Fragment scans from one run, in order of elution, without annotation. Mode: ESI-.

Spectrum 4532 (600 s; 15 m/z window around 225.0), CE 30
102.9873: 7; 130.9823: 22; 152.9671: 21; 158.9774: 13; 166.9827: 21; 177.9023: 8; 194.9806: 5; 196.9934: 100; 197.9936: 11; 198.9896: 7

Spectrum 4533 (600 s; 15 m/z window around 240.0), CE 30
57.0332: 14; 87.0073: 33; 102.9554: 33; 118.9650: 21; 132.9802: 13; 146.9600: 100; 150.9907: 21; 174.9550: 71; 181.0012: 16; 208.9964: 29

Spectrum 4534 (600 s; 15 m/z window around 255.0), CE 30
57.0330: 4; 59.0123: 4; 87.0071: 6; 112.9843: 19; 255.1975: 5; 255.2326: 100

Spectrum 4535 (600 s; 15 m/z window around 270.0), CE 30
57.0333: 27; 87.0073: 29; 96.9587: 100; 121.0283: 24; 127.1118: 28; 130.9823: 53; 134.0361: 47; 158.9774: 29; 265.1473: 63; 269.2473: 28

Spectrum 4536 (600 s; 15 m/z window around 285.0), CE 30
102.9873: 4; 130.9824: 7; 146.9597: 7; 174.9553: 5; 194.9800: 5; 224.9837: 6; 252.9788: 8; 281.2474: 7; 283.2639: 100; 284.2672: 18

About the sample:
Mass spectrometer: Thermo Q Exactive Orbitrap
Study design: Affinity purification of His-tagged E. coli essential enzymes and transcription factors overexpressed in E. coli, followed by LC-MS of co-purified endogenous small molecule ligands. Each bait protein was pulled down from cells grown in terrific broth, with standard mixes run for compound identification.
Sample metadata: material: small molecule standard mixes; run type: standard; method: negative ion mode, C18 reversed phase; sample source: standards (STD); chromatography: Reversed phase; Thermo Hypersil GOLD aQ C18 (100 x 2.1mm,1.9um)
Data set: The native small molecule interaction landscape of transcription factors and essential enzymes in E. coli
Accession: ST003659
